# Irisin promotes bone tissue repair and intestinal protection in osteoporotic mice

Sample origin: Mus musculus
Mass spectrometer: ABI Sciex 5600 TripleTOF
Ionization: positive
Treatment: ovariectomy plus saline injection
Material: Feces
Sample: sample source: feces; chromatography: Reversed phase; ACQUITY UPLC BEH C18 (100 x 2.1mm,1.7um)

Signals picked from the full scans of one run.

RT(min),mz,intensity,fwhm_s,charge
4.58,283.1902,1.7e6,14,-
4.58,205.1585,1.2e6,27,-
4.60,803.5660,1.0e7,4,1
4.60,301.2004,2.1e6,5,-
4.60,519.3130,1.9e6,9,-
4.60,265.1795,1.7e6,16,-
4.60,518.3470,1.2e6,5,-
4.60,163.0752,1.1e6,29,-
4.60,318.2274,1.0e6,3,-
4.61,412.3056,3.8e6,5,-
4.61,316.2559,3.4e6,10,-
4.61,377.2680,3.4e6,5,1
4.61,357.2426,2.9e6,5,-
4.61,177.1635,2.1e6,10,-
4.61,475.3417,2.0e6,21,1
4.61,491.3371,1.7e6,12,-
4.61,449.3252,1.6e6,18,-
4.61,289.2522,1.5e6,5,-
4.61,307.2628,1.5e6,14,-
4.61,410.2896,1.5e6,4,-
4.61,185.1172,1.3e6,17,-
4.61,316.1177,1.1e6,5,-
4.61,130.0650,1.1e6,10,-
4.62,329.2473,8.7e6,4,1
4.62,347.2580,7.5e6,4,1
4.62,441.3359,4.1e6,23,1
4.62,363.2163,2.0e6,8,-
4.62,517.2904,1.8e6,5,1
4.62,419.3265,1.7e6,5,-
4.62,307.1901,1.6e6,29,-
4.62,441.2998,1.2e6,33,-
4.62,437.3393,9.7e5,16,-
4.63,232.1329,3.2e6,6,-
4.63,459.3466,3.1e6,11,-
4.63,321.2423,1.7e6,18,-
4.63,323.1850,1.2e6,31,-
4.64,277.6751,1.5e6,27,-
4.64,359.2217,1.1e6,20,-
4.67,482.3294,7.0e6,10,1
4.67,815.5661,4.5e6,7,1
4.67,269.0804,3.5e6,5,-
4.67,362.3052,1.6e6,10,-
4.67,460.3498,1.2e6,18,-
4.67,412.2696,9.8e5,6,-
4.69,456.7671,1.6e6,12,2
4.69,411.2891,1.6e6,33,-
4.69,301.2157,1.1e6,33,-
4.70,157.1222,2.5e6,8,-
4.70,943.5246,2.1e6,4,1
4.70,423.2619,1.6e6,3,-
4.70,424.2674,1.0e6,5,-
4.70,256.1541,1.0e6,6,-
4.71,353.2471,9.9e6,9,1
4.71,224.1279,3.2e6,10,-
4.71,273.1369,2.5e6,29,2
4.71,424.3053,2.3e6,6,-
4.71,457.3668,1.7e6,5,-
4.71,439.3566,1.7e6,5,-
4.71,430.2948,1.6e6,3,-
4.71,522.3783,1.6e6,3,-
4.71,335.2367,1.3e6,6,-
4.71,239.1489,1.1e6,68,-
4.72,427.3206,8.9e6,5,1
4.72,362.3259,6.0e6,5,1
4.72,186.2214,3.5e6,4,-
4.72,290.2686,3.2e6,3,-
4.72,501.2957,2.3e6,5,1
4.72,320.2945,2.2e6,7,-
4.72,251.2002,1.9e6,7,-
4.72,264.1430,1.5e6,23,-
4.72,496.3416,1.4e6,3,-
4.72,406.3524,1.0e6,4,-
4.73,443.3478,6.3e6,5,1
4.73,287.2215,6.2e6,5,1
4.73,269.2110,5.0e6,5,-
4.73,277.1832,3.6e6,4,-
4.73,286.1654,3.2e6,20,-
4.73,655.2753,1.8e6,5,-
4.73,328.1413,1.3e6,3,-
4.73,465.3313,1.1e6,3,-
4.74,435.2852,4.8e6,7,1
4.74,363.2531,2.4e6,7,-
4.74,265.1507,2.0e6,20,-
4.74,417.2745,1.2e6,8,-
4.75,426.3209,4.4e6,5,-
4.75,799.5708,1.1e6,7,-
4.76,235.1691,4.5e6,9,1
4.76,464.2829,2.2e6,4,-
4.76,333.2058,1.6e6,14,-
4.76,351.2257,1.3e6,5,-
4.76,151.0752,1.0e6,74,-
4.78,198.1487,3.8e6,7,-
4.78,244.2633,1.5e6,5,-
4.78,254.2476,1.4e6,4,-
4.80,302.1960,2.3e6,6,-
4.81,435.3218,1.1e6,6,-
4.82,99.5314,2.2e6,22,-
4.83,409.2947,4.8e6,4,-
4.83,487.3414,4.3e6,9,1
4.83,200.2371,3.2e6,5,-
4.83,387.3578,1.9e6,4,-
4.83,441.3726,1.1e6,5,-
4.83,261.2210,1.1e6,3,-
4.85,387.2529,6.7e6,8,1
4.85,425.3050,3.6e6,5,1
4.85,409.3094,2.8e6,7,1
4.85,369.2424,2.2e6,6,-
4.85,448.3055,2.0e6,4,-
4.85,445.3306,1.6e6,10,-
4.85,317.6797,1.5e6,7,-
4.85,275.1641,1.4e6,4,-
4.85,287.2003,1.1e6,33,-
4.86,413.3049,7.8e6,11,1
4.86,228.1957,3.4e6,8,-
4.86,305.2108,2.3e6,8,-
4.86,166.0861,1.0e6,48,-
4.87,395.2942,3.8e6,8,1
4.87,480.3142,2.3e6,8,1
4.87,373.2383,1.6e6,5,-
4.87,243.6297,1.2e6,5,-
4.87,444.2489,1.1e6,4,-
4.87,503.2994,1.0e6,25,-
4.87,797.4664,9.9e5,3,-
4.88,215.1277,1.7e6,7,-
4.89,405.3110,1.0e7,5,1
4.89,461.2770,5.6e6,7,1
4.89,867.6178,3.6e6,4,1
4.89,496.4109,2.1e6,10,1
4.89,231.1378,1.4e6,5,-
4.89,387.3005,1.3e6,5,-
4.90,522.4262,5.9e6,9,1
4.90,239.1640,4.3e6,11,1
4.90,257.1746,3.2e6,6,-
4.90,362.2476,3.2e6,3,-
4.90,181.1222,2.9e6,10,-
4.90,468.3797,2.4e6,10,1
4.90,239.1238,2.3e6,3,-
4.90,363.2275,2.0e6,8,1
4.90,251.6511,1.5e6,5,-
4.90,505.3514,1.2e6,4,-
4.90,259.6371,1.1e6,3,-
4.91,340.1753,2.3e6,5,-
4.93,489.3209,7.1e6,9,1
4.93,440.3238,2.7e6,10,-
4.93,482.2936,1.4e6,6,-
4.93,414.2275,1.1e6,5,-
4.93,279.0933,1.0e6,9,-
4.93,227.1641,9.8e5,12,-
4.94,500.3040,3.7e6,5,1
4.94,385.2374,3.3e6,6,1
4.94,369.2635,2.0e6,6,-
4.94,214.2528,1.6e6,6,-
4.95,517.3153,2.1e6,5,-
4.95,284.6563,1.7e6,8,2
4.95,361.2582,1.3e6,6,-
4.95,343.2477,1.1e6,6,-
4.95,228.1019,1.0e6,4,-
4.95,337.0675,9.9e5,3,-
4.96,521.2930,1.9e6,5,-
4.96,288.2532,1.8e6,5,-
4.96,539.3034,1.5e6,6,-
4.96,272.1292,1.4e6,7,-
4.97,194.1175,3.5e6,35,-
4.98,385.2221,1.5e6,5,-
4.99,331.2477,4.4e6,5,1
4.99,353.2307,2.6e6,12,-
5.01,295.1903,3.2e6,6,1
5.02,158.1539,2.7e6,10,-
5.02,522.3419,1.6e6,5,-
5.02,268.1543,1.4e6,7,-
5.03,255.1589,1.6e6,8,-
5.03,461.3262,1.4e6,18,-
5.03,202.0330,1.3e6,7,-
5.03,316.2844,1.2e6,10,-
5.04,277.1797,1.9e6,7,-
5.04,244.6377,1.1e6,6,-
5.05,426.3209,8.2e6,5,-
5.05,817.5809,3.9e6,3,1
5.05,424.3057,1.6e6,6,-
5.05,177.5185,1.4e6,11,-
5.06,608.3342,9.0e6,5,1
5.06,469.2945,2.5e6,6,1
5.06,708.3869,1.8e6,5,1
5.07,118.0652,1.0e7,9,1
5.07,319.1903,8.4e6,6,1
5.07,119.0730,4.9e6,6,-
5.07,401.2799,3.8e6,9,1
5.07,141.0100,2.8e6,5,-
5.07,169.5324,2.7e6,9,-
5.07,180.0209,2.5e6,5,-
5.07,441.2722,2.3e6,4,-
5.07,202.0345,2.3e6,6,-
5.07,168.5133,2.2e6,7,-
5.07,160.5271,1.8e6,7,-
5.07,263.0103,1.7e6,5,-
5.07,77.0392,1.4e6,7,-
5.07,137.0152,1.4e6,4,-
5.07,161.5437,1.4e6,7,-
5.07,395.0454,1.3e6,6,-
5.07,183.5205,1.3e6,7,-
5.07,138.0228,1.2e6,3,-
5.07,117.0574,1.1e6,5,-
5.07,464.3484,1.0e6,4,-
5.07,322.0817,1.0e6,4,-
5.07,294.9930,1.0e6,7,-
5.08,459.2827,5.0e6,6,1
5.08,182.5222,2.5e6,7,-
5.08,202.0364,2.1e6,5,-
5.08,181.0403,1.4e6,7,-
5.08,482.3593,1.2e6,4,-
5.08,226.0263,1.1e6,7,-
5.08,421.2581,1.1e6,11,-
5.08,143.0071,9.9e5,7,-
5.10,475.2565,1.7e6,5,-
5.10,403.2482,1.2e6,8,-
5.10,377.2958,1.1e6,15,-
5.11,362.2476,6.6e6,4,1
5.11,347.2791,6.3e6,5,1
5.11,329.2684,2.1e6,5,-
5.12,598.3370,5.8e6,13,1
5.12,200.0580,3.1e6,9,-
5.12,189.1273,1.4e6,24,-
5.12,485.2886,1.2e6,24,-
5.12,356.2431,1.0e6,8,-
5.13,241.1797,2.1e6,5,-
5.13,259.1903,1.9e6,4,-
5.14,596.3219,2.5e6,5,1
5.14,459.3197,2.4e6,4,-
5.15,263.2367,1.0e7,5,1
5.15,199.1692,1.5e6,32,-
5.15,473.3612,9.9e5,17,-
5.16,161.1323,8.0e6,5,1
5.16,524.3709,7.5e6,27,1
5.16,275.2004,6.5e6,13,1
5.16,135.1167,4.9e6,10,-
5.16,175.1481,4.9e6,5,-
5.16,433.2814,3.8e6,11,1
5.16,189.1637,3.2e6,7,-
5.16,801.5862,2.9e6,8,1
5.16,785.5894,2.5e6,5,-
5.16,243.2106,2.3e6,6,-
5.16,247.1691,2.1e6,12,-
5.16,203.1794,1.9e6,13,-
5.16,215.1793,1.9e6,6,-
5.16,169.1222,1.7e6,12,-
5.16,321.2570,1.7e6,5,-
5.16,163.1480,1.6e6,8,-
5.16,245.2264,1.6e6,5,-
5.16,151.1117,1.6e6,33,-
5.16,229.1949,1.5e6,5,-
5.16,141.9585,1.5e6,30,-
5.16,398.3047,1.4e6,2,-
5.16,83.0861,1.3e6,6,-
5.16,245.1284,1.3e6,4,-
5.16,309.2421,1.3e6,8,-
5.16,161.0961,1.2e6,306,-
5.16,97.1015,1.1e6,5,-
5.16,89.3189,1.1e6,5,-
5.16,472.3139,1.1e6,11,-
5.16,203.1429,1.0e6,16,-
5.16,462.3433,9.9e5,5,-
5.16,261.1850,9.8e5,15,-
5.17,207.1377,2.2e6,6,-
5.17,289.2162,2.0e6,7,-
5.17,125.9863,1.5e6,16,-
5.17,291.2317,1.0e6,10,-
5.18,311.2215,8.1e6,11,1
5.18,329.2321,8.0e6,5,1
5.18,351.2151,2.4e6,11,-
5.18,367.3313,1.6e6,3,-
5.18,369.2424,1.6e6,9,-
5.18,346.2584,1.5e6,4,-
5.18,257.2262,1.2e6,7,-
5.18,595.3738,1.1e6,3,-
5.20,415.3205,9.8e6,5,1
5.20,397.3101,6.3e6,5,1
5.20,182.9851,5.5e6,30,-
5.20,433.3313,2.2e6,5,-
5.21,208.0602,4.2e6,11,1
5.21,286.3103,1.0e6,4,-
5.22,387.2530,7.7e6,8,1
5.22,162.0549,4.9e6,13,1
5.22,318.3004,2.8e6,4,-
5.22,524.4420,1.2e6,7,-
5.22,580.3275,1.0e6,6,-
5.23,447.3196,1.0e7,5,1
5.23,450.3209,3.0e6,4,1
5.23,346.3315,2.3e6,4,-
5.23,463.2926,2.2e6,5,-
5.23,167.0128,2.0e6,30,-
5.23,432.3097,1.5e6,5,-
5.23,393.2034,1.3e6,11,-
5.24,258.2793,8.2e6,3,1
5.24,482.3301,6.9e6,5,1
5.24,177.1637,3.1e6,9,-
5.24,232.1333,1.1e6,7,-
5.25,361.2402,1.5e6,12,-
5.26,231.1490,3.8e6,4,-
5.26,314.0514,2.3e6,5,-
5.27,520.4108,2.1e6,13,-
5.27,110.5219,1.3e6,15,-
5.27,413.2661,1.1e6,5,-
5.29,351.2300,3.6e6,5,1
5.29,327.2683,2.0e6,4,-
5.29,172.1695,1.4e6,5,-
5.29,214.2529,1.3e6,4,-
5.30,409.2953,3.1e6,5,-
5.31,401.3381,2.5e6,4,-
5.32,395.2943,3.3e6,11,1
5.32,483.3103,2.5e6,5,1
5.33,335.2207,2.1e6,20,1
5.33,237.1849,1.8e6,17,-
5.33,264.1320,1.5e6,6,2
5.34,343.2632,1.2e6,7,-
5.34,863.5861,1.1e6,9,1
5.36,457.2952,1.6e6,10,-
5.38,109.1014,7.0e6,12,1
5.38,261.2212,6.4e6,5,1
5.38,282.1701,4.5e6,5,1
5.38,369.1725,4.0e6,5,1
5.38,197.6168,3.4e6,5,2
5.38,360.3108,3.1e6,5,1
5.38,155.1066,3.0e6,9,-
5.38,353.2095,3.0e6,6,1
5.38,405.3123,3.0e6,4,1
5.38,223.1692,2.0e6,36,-
5.39,352.2096,4.4e6,7,-
5.39,123.1169,3.9e6,6,-
5.39,179.1430,2.0e6,11,-
5.39,165.1274,1.7e6,7,-
5.39,137.1324,1.6e6,18,-
5.39,141.1273,1.5e6,8,-
5.39,197.1536,1.5e6,11,-
5.39,368.1835,1.4e6,7,-
5.39,183.1380,1.3e6,11,-
5.39,173.1172,1.1e6,7,-
5.39,429.3351,1.1e6,17,-
5.40,282.2790,4.0e6,3,-
5.40,300.2614,3.9e6,11,-
5.40,243.1415,3.2e6,10,-
5.40,329.2473,2.9e6,5,-
5.40,347.2582,2.1e6,5,-
5.40,110.5219,1.4e6,19,-
5.40,556.3635,1.1e6,5,-
5.40,198.1488,1.1e6,7,-
5.40,328.2116,1.0e6,7,-
5.41,459.2615,7.4e6,8,1
5.41,413.3050,6.1e6,13,1
5.41,466.3645,3.9e6,12,1
5.42,582.3427,3.3e6,4,1
5.42,207.1743,1.7e6,18,-
5.42,179.1066,1.1e6,16,-
5.43,425.3050,3.7e6,7,1
5.43,289.1796,3.3e6,6,1
5.43,419.2940,2.8e6,4,1
5.43,193.1586,2.3e6,9,-
5.43,275.1643,1.5e6,5,-
5.43,285.2424,1.5e6,7,-
5.43,317.6799,1.3e6,5,-
5.44,387.2893,4.7e6,5,1
5.44,325.2739,1.4e6,10,-
5.44,369.2789,1.3e6,5,-
5.44,201.1636,1.2e6,16,-
5.44,450.4055,1.0e6,4,-
5.47,439.3533,1.5e6,5,-
5.47,239.1430,1.3e6,9,-
5.48,475.3647,1.0e7,8,1
5.48,414.2156,6.7e6,7,1
5.48,449.3488,4.8e6,6,1
5.48,773.4935,4.4e6,3,1
5.48,228.1201,3.1e6,5,-
5.48,768.5379,1.2e6,3,-
5.48,789.4676,1.1e6,4,-
5.49,236.1062,1.8e6,5,-
5.49,441.3726,1.5e6,5,-
5.49,357.2607,9.9e5,6,-
5.49,446.3125,9.9e5,6,-
5.50,339.2683,7.0e6,9,1
5.50,359.2853,6.6e6,9,1
5.50,319.2267,2.0e6,11,-
5.50,416.3153,1.2e6,3,-
5.50,399.3231,1.2e6,5,-
5.50,357.2556,1.0e6,7,-
5.51,475.3418,4.4e6,5,1
5.51,257.1537,1.5e6,5,2
5.51,277.6670,1.2e6,6,-
5.52,457.3314,9.7e6,5,1
5.52,303.2319,1.8e6,10,-
5.53,405.2638,2.2e6,7,-
5.53,321.2423,1.9e6,12,-
5.53,425.2777,1.8e6,5,-
5.54,304.2998,2.3e6,4,-
5.54,245.1747,1.8e6,5,-
5.58,647.5089,9.9e6,4,1
5.58,309.2575,9.6e6,5,1
5.58,408.3109,6.5e6,5,-
5.58,781.5608,5.4e6,3,-
5.58,798.5867,5.3e6,3,1
5.58,429.2401,5.1e6,4,1
5.58,337.2525,4.9e6,5,1
